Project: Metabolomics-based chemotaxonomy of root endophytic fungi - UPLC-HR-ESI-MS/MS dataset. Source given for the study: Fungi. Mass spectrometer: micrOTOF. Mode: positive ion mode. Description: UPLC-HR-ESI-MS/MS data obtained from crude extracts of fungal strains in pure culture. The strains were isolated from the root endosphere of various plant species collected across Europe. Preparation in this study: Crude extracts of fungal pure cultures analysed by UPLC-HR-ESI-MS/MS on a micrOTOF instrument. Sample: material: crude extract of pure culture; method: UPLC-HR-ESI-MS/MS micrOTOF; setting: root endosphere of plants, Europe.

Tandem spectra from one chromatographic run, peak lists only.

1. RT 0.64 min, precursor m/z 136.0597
Mass:
109.045,109.051,109.038
relative abundance:
100.0,80.0,56.7

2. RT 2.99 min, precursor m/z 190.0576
Mass:
100.957,100.951,98.056,134.035,131.037,133.022,122.037,114.089,172.108,178.049,139.111,98.062,142.988,98.049
relative abundance:
100.0,93.9,87.9,84.9,81.8,81.8,75.8,72.7,72.7,72.7,66.7,60.6,57.6,51.5

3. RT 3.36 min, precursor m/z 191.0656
Mass:
135.044,107.051,105.004,191.066,118.057,109.064,125.051,114.999,121.022,174.055,150.029,145.061,133.015,151.010,108.052,109.025,119.067,121.050
relative abundance:
100.0,92.3,72.3,70.8,69.2,55.4,50.8,49.2,46.1,44.6,43.1,41.5,40.0,40.0,38.5,35.4,33.8,32.3

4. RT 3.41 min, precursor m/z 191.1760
Mass:
151.034,117.059,147.033,116.949,115.047,130.993,149.027,108.039,167.080,116.990,106.048,165.042
relative abundance:
100.0,67.9,64.2,54.7,52.8,50.9,50.9,47.2,45.3,37.7,35.8,35.8

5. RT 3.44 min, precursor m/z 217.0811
Mass:
115.061,115.054,151.073,155.033,100.983,100.989,151.081,95.042,100.976,108.912,115.068,100.970,102.128,108.052,132.993,95.091,100.963,108.905,155.025,112.992,113.026,115.047,102.122,103.016,112.986,155.041,95.048,95.085
relative abundance:
100.0,98.1,66.0,66.0,60.4,60.4,60.4,56.6,54.7,54.7,54.7,52.8,52.8,50.9,50.9,49.0,49.0,49.0,47.2,43.4,43.4,43.4,41.5,41.5,41.5,41.5,39.6,39.6

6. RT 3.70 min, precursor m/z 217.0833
Mass:
174.063,128.059,217.082,146.065,184.048,129.060,171.076,190.049,158.116,113.033,160.070,165.066,156.054,118.029,127.994,143.079
relative abundance:
100.0,88.0,26.1,17.9,17.9,14.2,13.4,13.4,11.9,11.6,11.6,11.6,11.2,10.8,10.8,10.8

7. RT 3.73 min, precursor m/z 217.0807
Mass:
128.059,174.063,156.054,116.058,102.000,104.069,131.044,175.062,112.009,135.044,157.055,118.942,130.057,138.034,95.042,103.041,155.041,117.059,168.066
relative abundance:
100.0,98.8,36.6,31.7,28.6,26.7,25.5,25.5,23.6,23.0,23.0,21.1,21.1,20.5,19.3,18.6,18.6,18.0,17.4

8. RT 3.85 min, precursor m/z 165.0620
Mass:
105.063,97.058,105.056,97.052,105.069,97.064,125.108,155.880
relative abundance:
100.0,90.6,75.0,65.6,65.6,59.4,50.0,37.5

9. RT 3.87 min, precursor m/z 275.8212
Mass:
119.074,118.064,165.050,128.995,201.043,189.053,164.023,174.961,162.968,164.088,114.089,97.064,117.059,117.947,148.965,146.057,196.112,273.065,145.053,196.085,261.078,149.019
relative abundance:
100.0,64.4,40.0,38.7,32.5,29.4,27.5,27.5,23.1,23.1,21.9,20.6,20.0,20.0,20.0,18.8,18.8,18.8,18.1,18.1,18.1,17.5

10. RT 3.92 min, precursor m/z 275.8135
Mass:
158.963,200.899,107.044,149.027,149.019,158.955,110.095,195.117,200.908,95.085,193.126,95.091,145.076,195.108,111.050,163.138,137.096,141.964,146.042,163.130,205.006,107.038,107.051,111.057,123.120,149.035,137.088,145.084
relative abundance:
100.0,100.0,97.4,97.4,94.7,89.5,84.2,84.2,81.6,79.0,79.0,76.3,76.3,76.3,71.0,71.0,65.8,65.8,65.8,65.8,65.8,63.1,63.1,63.1,63.1,63.1,60.5,60.5

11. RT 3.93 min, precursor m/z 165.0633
Mass:
115.074,108.078,120.081
relative abundance:
100.0,76.5,73.5

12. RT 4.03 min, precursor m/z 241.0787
Mass:
102.128,102.122,102.135,102.115,102.141,182.071,105.069,105.076,134.071,99.026,182.080,182.063,191.066,134.079,210.093,222.089,153.070,210.084,99.020,153.078,216.063,222.079,99.033,116.969,119.087,124.123,147.072,152.058
relative abundance:
100.0,78.4,61.3,29.7,29.3,27.0,20.3,20.3,18.0,17.6,17.6,17.1,16.2,15.8,15.8,14.4,14.0,13.5,13.1,13.1,12.6,12.6,11.7,11.7,11.7,11.7,11.7,11.7

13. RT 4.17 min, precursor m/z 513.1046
Mass:
411.651,411.677,411.754,217.007,271.053,271.043,265.188,125.094,432.222,186.087,216.998,336.056,355.109,432.037,198.959,222.041,217.017,240.061,264.062,265.178,316.996,355.097,432.051,125.087,305.034,348.083,419.132,132.086
relative abundance:
100.0,79.2,54.2,43.8,39.6,37.5,33.3,32.3,31.2,29.2,29.2,29.2,29.2,28.1,27.1,27.1,26.0,26.0,26.0,26.0,26.0,26.0,26.0,25.0,25.0,25.0,25.0,24.0

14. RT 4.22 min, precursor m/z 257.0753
Mass:
169.056,169.064,169.047,158.068,169.072,158.060,196.050,214.052,197.056,214.061,215.029,214.070,141.065,97.968,196.058,214.042,198.064,97.071,185.074,158.076,197.065,152.066,169.039,185.083,97.064,197.047,205.061,215.019
relative abundance:
100.0,81.6,76.1,59.6,54.2,53.2,53.2,48.6,47.7,47.7,46.8,44.9,43.1,42.2,42.2,41.3,40.4,37.6,37.6,36.7,36.7,35.8,35.8,35.8,34.9,34.9,34.9,34.9

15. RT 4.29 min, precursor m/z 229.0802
Mass:
141.073,170.064,169.064,171.043,211.070,129.067,186.061,128.059,196.041,214.061,182.071,152.058,181.061,151.034,197.056,115.047,140.056,168.058,201.079
relative abundance:
100.0,92.1,85.4,77.0,72.1,69.7,64.8,57.6,51.5,49.1,44.8,44.2,42.4,41.8,41.2,40.6,40.0,40.0,35.2

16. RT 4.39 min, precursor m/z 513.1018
Mass:
411.754,411.677,257.071,257.060,257.081,411.651,257.050,257.091,199.094,471.085,476.365,213.087,311.188,258.090,330.017,436.073,411.728,436.060,199.103,476.351,213.077,258.080,471.099,311.199,446.090,199.085,213.096,217.073
relative abundance:
100.0,87.0,85.9,81.5,76.1,69.6,59.8,41.3,40.2,37.0,37.0,35.9,33.7,32.6,31.5,31.5,30.4,30.4,28.3,28.3,27.2,27.2,26.1,25.0,25.0,23.9,23.9,23.9

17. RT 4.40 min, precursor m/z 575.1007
Mass:
451.107,477.072,539.072,495.092,467.096,411.651,468.098,339.031,411.754,411.677,513.087,457.103,458.162,478.099,243.052,387.195,487.112,496.054,436.086,511.089,502.140,469.102
relative abundance:
100.0,80.5,79.4,68.1,61.1,58.4,56.7,47.0,43.2,41.1,41.1,35.1,34.1,34.1,31.9,30.8,30.8,29.7,29.2,28.1,27.0,26.5

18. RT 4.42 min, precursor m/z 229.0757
Mass:
98.963,98.970,112.036,112.043,98.957,98.976,112.029,129.067,211.070,109.058,129.074,143.041,109.064,208.192,112.022,204.016,211.061,112.049,135.975,143.033,130.964,149.042,95.079,100.034,128.052,171.043,208.183,211.080
relative abundance:
100.0,96.4,69.4,61.3,59.5,53.2,51.4,44.1,39.6,38.7,38.7,36.0,34.2,29.7,28.8,28.8,28.8,27.9,27.9,27.0,26.1,26.1,24.3,24.3,24.3,24.3,24.3,24.3

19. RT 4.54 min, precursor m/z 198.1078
Mass:
97.027,97.021,97.033,123.028,123.021,96.041,111.077,100.034,111.083,96.047,100.027,126.055,123.035,97.039,125.023,97.014,96.035,126.062,123.014,124.031,100.040,107.090,129.067,111.070,124.038,125.016,98.024,98.018
relative abundance:
100.0,77.6,65.4,56.5,51.6,50.0,48.8,43.1,42.7,39.8,36.6,32.9,31.7,30.5,29.7,28.9,27.6,27.6,26.8,26.8,26.4,25.6,23.6,22.8,22.8,22.8,21.9,19.1

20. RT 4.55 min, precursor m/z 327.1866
Mass:
145.107,219.061,95.048,95.042,157.095,95.054,143.086,237.158,199.103,147.110,234.077,158.100,181.096,207.103,113.019,223.141,271.043,95.035,105.089,168.083,209.137,95.060
relative abundance:
100.0,86.9,83.4,68.9,67.6,58.6,57.2,46.2,44.8,42.7,40.7,37.9,37.9,35.2,32.4,31.0,31.0,29.7,29.7,29.7,29.7,28.3

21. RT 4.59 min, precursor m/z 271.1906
Mass:
169.056,212.040,184.048,200.045,157.055,160.046,187.032,139.036,172.041,174.055,188.939,125.023,127.973,140.056,153.070,198.073,129.067,183.075,183.118,211.089
relative abundance:
100.0,78.9,69.8,51.9,27.0,25.9,21.7,19.6,18.0,17.5,17.5,16.4,16.4,16.4,16.4,16.4,15.9,15.9,15.3,15.3

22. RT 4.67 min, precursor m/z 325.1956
Mass:
95.048,95.042,95.054,161.092,217.045,217.054,119.067,189.044,161.084,163.114,95.035,163.106,95.060,163.065,161.100,119.074,189.053,279.016,133.095,279.005,189.035,195.126,195.135,221.134,161.060,163.057,221.124,163.073
relative abundance:
100.0,85.9,67.4,46.1,40.5,39.3,36.5,36.0,35.4,35.4,34.8,33.7,32.6,30.9,30.3,29.2,25.9,25.3,24.7,24.7,24.2,24.2,24.2,24.2,23.6,23.0,22.5,21.4

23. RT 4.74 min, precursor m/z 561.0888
Mass:
325.029,497.073,515.117,411.677,411.754,456.044,411.651,497.129,453.079,225.156,498.064,324.034,459.087,245.026,279.026,177.050,425.095,469.088,205.061,506.348,153.062,471.057,466.122,468.098
relative abundance:
100.0,49.8,39.7,34.7,29.2,27.9,27.4,25.6,25.1,20.5,19.6,19.2,18.3,17.8,17.3,16.9,16.0,16.0,15.5,15.5,15.1,15.1,14.6,14.6

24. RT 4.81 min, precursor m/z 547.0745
Mass:
325.029,497.073,411.677,411.651,411.754,440.074,326.026,499.085,298.043,475.035,311.042,483.098,249.039,510.056,525.052,498.093,493.031,470.065
relative abundance:
100.0,65.0,55.7,40.5,40.5,33.3,31.2,30.8,30.4,29.1,25.3,25.3,22.4,21.5,21.1,20.3,19.0,18.1

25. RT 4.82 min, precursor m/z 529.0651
Mass:
411.651,411.754,411.677,523.976,488.136,419.119,461.171,397.080,330.213,452.079,461.185,249.059,116.064,483.084,452.092,312.085,488.122,490.074,405.067,419.106,147.056,189.026,265.085,265.095,397.067,411.664,411.999,465.094
relative abundance:
100.0,96.0,88.0,44.0,37.0,35.0,34.0,33.0,32.0,32.0,32.0,30.0,29.0,29.0,28.0,27.0,27.0,27.0,25.0,25.0,24.0,24.0,24.0,24.0,24.0,24.0,24.0,24.0

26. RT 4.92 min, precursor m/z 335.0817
Mass:
291.056,275.052,289.077,318.071,317.075,247.079,265.074,288.073,273.054,299.074,252.025,274.062,196.121,197.091
relative abundance:
100.0,68.7,60.0,57.3,56.0,48.0,42.0,35.3,32.7,27.3,26.0,24.7,22.7,22.0

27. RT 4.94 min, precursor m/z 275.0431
Mass:
177.050,229.042,205.052,183.032,186.009,232.031,201.043,243.022,171.035,173.092,116.057,175.045,199.040,187.032,115.054,189.953,155.033,197.136,164.031,215.029,137.059
relative abundance:
100.0,92.7,56.3,52.7,48.2,46.4,44.6,43.6,40.0,40.0,39.1,38.2,37.3,34.5,31.8,31.8,30.9,30.9,30.0,29.1,28.2

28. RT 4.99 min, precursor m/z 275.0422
Mass:
259.050,143.071,201.043,217.045,275.041,155.072,142.070,171.101,177.042,241.046,157.095,145.099,173.092,232.031,185.005,199.085,98.932
relative abundance:
100.0,98.9,96.6,75.0,71.6,70.5,64.8,64.8,55.7,52.3,48.9,47.7,47.7,44.3,43.2,40.9,38.6

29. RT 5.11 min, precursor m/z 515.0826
Mass:
411.677,411.651,411.754,260.063,259.029,259.070,211.080,395.108,127.040,250.123,299.041,445.138,473.099,383.082,433.068,494.217,249.119,383.131,102.122,431.998
relative abundance:
100.0,79.0,50.0,38.8,33.5,28.3,25.0,24.3,20.4,20.4,20.4,19.7,19.7,19.1,19.1,19.1,18.4,18.4,17.1,16.4

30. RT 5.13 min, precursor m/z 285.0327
Mass:
171.035,171.043,189.053,189.044,171.027,189.061,190.067,190.058,95.042,189.035,171.051,109.098,97.039,95.035,109.091,123.056,135.095,215.038,95.048,113.967,97.046,123.063,194.125,95.079,149.011,155.072,95.085,129.067
relative abundance:
100.0,81.5,78.7,76.7,57.3,48.5,42.7,40.8,36.9,35.0,32.0,31.1,28.1,27.2,27.2,26.2,26.2,26.2,24.3,24.3,23.3,23.3,23.3,22.3,22.3,22.3,21.4,21.4

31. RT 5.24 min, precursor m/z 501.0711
Mass:
411.677,411.754,411.651,376.005,376.017,193.047,245.156,193.055,411.728,214.089,193.038,283.072,308.215,308.226,314.029,214.080,319.204,375.992,428.112,437.267,173.092,245.166,472.023,143.086,193.064,386.995,441.354,190.058
relative abundance:
100.0,96.7,86.7,41.7,38.3,31.7,29.2,27.5,26.7,25.8,25.0,25.0,25.0,25.0,25.0,24.2,23.3,23.3,23.3,23.3,22.5,22.5,22.5,21.7,21.7,21.7,21.7,20.8

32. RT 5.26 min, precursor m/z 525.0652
Mass:
411.677,411.754,411.651,511.060,463.096,463.110,511.074,463.083,125.058,511.046,125.065,360.081,259.070,245.036,258.090,331.137,203.002,213.077,323.017,441.060,147.095,187.145,352.111,203.011,255.180,263.031,360.069,147.103
relative abundance:
100.0,88.9,66.7,59.3,58.3,48.1,45.4,44.4,41.7,38.9,37.0,36.1,34.3,32.4,32.4,32.4,30.6,30.6,30.6,30.6,29.6,29.6,28.7,27.8,27.8,27.8,27.8,26.9

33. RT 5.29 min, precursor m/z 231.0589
Mass:
132.057,132.049,95.048,101.929,191.066,109.098,95.054,191.075,101.923,99.989,111.070,95.079,99.983,128.959,128.966,145.068,168.099,184.048,109.104,111.077,168.091,95.085,132.064,145.061,211.107,211.116,100.963,115.054
relative abundance:
100.0,93.9,73.5,73.5,71.4,69.4,67.3,63.3,61.2,59.2,59.2,57.1,55.1,55.1,55.1,53.1,53.1,53.1,51.0,51.0,51.0,46.9,46.9,44.9,44.9,44.9,42.8,42.8

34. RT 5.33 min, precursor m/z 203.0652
Mass:
155.088,143.071,98.100,107.090,98.093,119.046,121.057,165.042,107.057,98.106
relative abundance:
100.0,73.6,67.9,60.4,56.6,50.9,47.2,47.2,43.4,39.6

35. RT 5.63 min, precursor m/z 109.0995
Mass:
101.814
relative abundance:
100.0

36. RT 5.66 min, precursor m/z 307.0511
Mass:
105.063,105.069,290.038,261.026,290.049,260.022,260.032,290.027,95.085,105.056,261.016,114.095,156.118,156.110,123.035,262.012,95.079,114.102,291.034,123.042,147.103,157.127,109.098,261.037,105.076,107.090,227.028,262.023
relative abundance:
100.0,85.5,83.9,74.2,74.2,66.1,61.3,61.3,59.7,59.7,56.4,53.2,53.2,51.6,50.0,50.0,48.4,48.4,48.4,46.8,46.8,46.8,45.2,45.2,41.9,41.9,41.9,41.9

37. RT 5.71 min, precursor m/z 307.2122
Mass:
289.055,215.066,243.062,290.071,272.058,271.074,261.067,213.031,160.046,109.064,147.110,161.052,107.097,125.016,197.056,109.098,244.053,250.042
relative abundance:
100.0,76.4,73.6,44.9,31.0,25.5,23.1,18.5,17.6,16.2,15.7,15.3,14.8,14.8,14.4,13.9,13.9,13.9

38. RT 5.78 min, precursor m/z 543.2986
Mass:
497.073,411.651,525.067,411.677,525.125,411.754,325.017,511.060,485.124,453.079,481.090,469.116,511.117,180.063,420.069,466.026,473.058,474.095,440.727,410.042,446.076
relative abundance:
100.0,88.5,80.2,64.1,42.7,39.7,35.9,34.4,33.6,32.8,32.8,29.0,27.5,26.7,26.7,26.7,26.0,26.0,25.2,24.4,24.4

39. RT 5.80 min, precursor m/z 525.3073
Mass:
411.754,411.651,411.677,497.073,497.087,497.058,497.101,497.044,330.987,497.030,330.999,409.052,196.103,231.152,435.211,487.056,196.094,207.103,290.731,290.742,397.105,409.039,458.053,505.076,231.142,397.118,430.073,435.198
relative abundance:
100.0,84.6,69.2,65.4,61.5,52.9,43.3,41.4,32.7,30.8,28.9,27.9,26.0,26.0,25.0,24.0,23.1,23.1,23.1,23.1,23.1,23.1,23.1,23.1,22.1,22.1,22.1,21.2

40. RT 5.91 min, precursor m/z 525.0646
Mass:
411.677,411.754,411.651,301.021,301.032,205.025,223.093,195.996,513.072,223.084,137.096,196.005,513.058,513.101,205.034,499.085,153.046,301.010,137.103,151.096,195.099,239.127,323.074,411.728,466.122,469.102,499.099,513.086
relative abundance:
100.0,78.6,67.9,35.7,29.5,27.7,26.8,25.9,25.9,25.0,24.1,24.1,24.1,24.1,23.2,23.2,22.3,22.3,21.4,21.4,21.4,21.4,21.4,21.4,21.4,21.4,21.4,21.4

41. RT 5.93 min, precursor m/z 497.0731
Mass:
411.651,411.677,411.754,301.065,420.069,479.086,411.728,355.013,364.045,378.237,129.074,301.164,243.141,421.085,97.058,97.064,391.066
relative abundance:
100.0,95.8,54.2,49.0,44.8,43.8,37.5,33.3,31.2,31.2,30.2,28.1,22.9,22.9,20.8,20.8,20.8

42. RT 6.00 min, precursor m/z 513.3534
Mass:
411.677,411.651,411.754,311.042,148.059,169.122,148.052,411.728,273.022,311.031,334.033,449.167,340.975,273.033,477.114,334.021,311.053,338.096,340.987,460.095,103.132,211.024,259.050,380.092,259.060,430.020,469.116,169.113
relative abundance:
100.0,83.3,63.3,30.8,30.0,29.2,26.7,26.7,25.0,25.0,25.0,24.2,23.3,22.5,22.5,21.7,20.8,20.8,20.8,20.8,20.0,20.0,20.0,20.0,19.2,19.2,19.2,18.3

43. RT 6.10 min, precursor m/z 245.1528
Mass:
162.053,167.038,97.968,189.044,113.960,102.945,146.987,146.034,97.974,225.032,178.057,134.963,97.961,136.992,191.998,149.120
relative abundance:
100.0,97.6,92.9,88.1,85.7,83.3,83.3,78.6,71.4,71.4,59.5,57.1,54.8,50.0,45.2,42.8

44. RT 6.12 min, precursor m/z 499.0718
Mass:
411.677,411.651,411.754,316.058,411.728,316.047,201.106,95.060,315.110,326.083,95.054,201.097,319.159,171.126,315.121,198.100,316.069,326.072,448.844,171.118,198.109,201.115,357.171,319.148,406.129,436.113,448.830,95.066
relative abundance:
100.0,93.1,68.9,36.2,34.5,31.0,27.6,25.0,22.4,21.6,20.7,20.7,20.7,19.0,19.0,18.1,18.1,18.1,18.1,16.4,16.4,16.4,16.4,15.5,15.5,15.5,14.7,13.8

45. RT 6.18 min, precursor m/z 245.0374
Mass:
189.053,97.968,151.847,97.961,97.974,144.938,113.939,145.091,171.026,142.010,97.955,97.980
relative abundance:
100.0,74.7,67.1,57.0,45.6,30.4,29.1,27.9,25.3,21.5,20.3,16.5

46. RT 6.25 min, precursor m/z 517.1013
Mass:
411.677,411.651,485.110,485.124,485.096,411.754,133.102,485.138,133.095,325.029,459.101,470.079,499.085,470.093,499.099,485.012,211.135,411.728,485.040,325.040,459.114,485.026,100.034,471.030,484.998,513.101,235.157,259.050
relative abundance:
100.0,78.6,75.9,63.4,50.0,46.4,43.8,39.3,37.5,37.5,37.5,36.6,36.6,34.8,34.8,33.9,32.2,32.2,32.2,30.3,30.3,30.3,29.5,29.5,29.5,29.5,28.6,28.6

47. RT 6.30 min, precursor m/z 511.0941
Mass:
221.030,221.039,411.651,411.677,221.049,411.754,221.021,411.728,248.068,419.093,225.051,271.085,496.110,508.164,193.100,225.042,462.127,248.058,419.080,471.085,230.091,392.084,443.103,496.124,136.079,243.062,471.071,485.068
relative abundance:
100.0,97.8,83.0,71.1,51.1,50.4,45.2,29.6,24.4,23.7,23.0,22.2,22.2,22.2,21.5,21.5,20.7,20.0,20.0,20.0,19.3,19.3,19.3,19.3,18.5,18.5,18.5,18.5

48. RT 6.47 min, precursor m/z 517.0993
Mass:
411.677,411.754,411.651,451.067,440.061,153.046,324.011,440.074,135.118,451.080,513.058,330.063,330.075,451.053,153.054,469.047,469.102,367.141,457.102,469.088,117.072,292.097,469.033,486.090,125.058,135.110,324.022,513.043
relative abundance:
100.0,47.6,35.7,22.6,21.4,20.8,20.2,20.2,19.0,19.0,19.0,18.5,17.9,17.3,16.7,16.1,16.1,15.5,15.5,15.5,14.9,14.9,14.9,14.9,14.3,14.3,14.3,14.3

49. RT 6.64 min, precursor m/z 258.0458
Mass:
169.089,169.080,169.097,112.042,102.134,106.074,161.108,111.083,156.110,229.071,112.049,161.100,111.077,145.995,156.118,119.080,102.141,171.043,106.081,153.070,133.029,197.011,229.080,105.069,153.062,169.105,197.002,169.072
relative abundance:
100.0,72.5,69.6,43.5,42.0,42.0,42.0,40.6,40.6,40.6,39.1,37.7,36.2,34.8,34.8,33.3,31.9,31.9,30.4,30.4,29.0,29.0,29.0,26.1,26.1,26.1,26.1,24.6

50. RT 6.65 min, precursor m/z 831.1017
Mass:
411.677,547.078,547.093,411.754,411.651,547.063,597.026,597.041,649.834,649.867,649.964,597.057,547.108,547.049,787.107,787.124,597.010,597.988,753.145,598.004,273.075,545.104,787.142,753.128,273.085,597.072,449.126,548.059
relative abundance:
100.0,95.0,89.2,73.3,70.0,68.3,64.2,63.3,56.7,56.7,56.7,55.0,54.2,49.2,49.2,47.5,43.3,43.3,39.2,37.5,34.2,33.3,33.3,32.5,30.8,30.8,30.0,29.2

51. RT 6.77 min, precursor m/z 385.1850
Mass:
245.146,125.094,245.136,245.156,125.101,125.087,277.099,202.993,287.179,277.088,294.000,294.010,163.024,202.984,275.062,189.087,258.243,183.127,287.190,133.066,217.120,385.185,143.086,187.102,163.033,133.058,143.079,189.096
relative abundance:
100.0,97.4,71.0,68.4,67.1,59.2,57.9,56.6,55.3,52.6,48.7,48.7,46.0,46.0,46.0,43.4,43.4,42.1,42.1,40.8,40.8,39.5,38.2,38.2,36.8,35.5,35.5,35.5
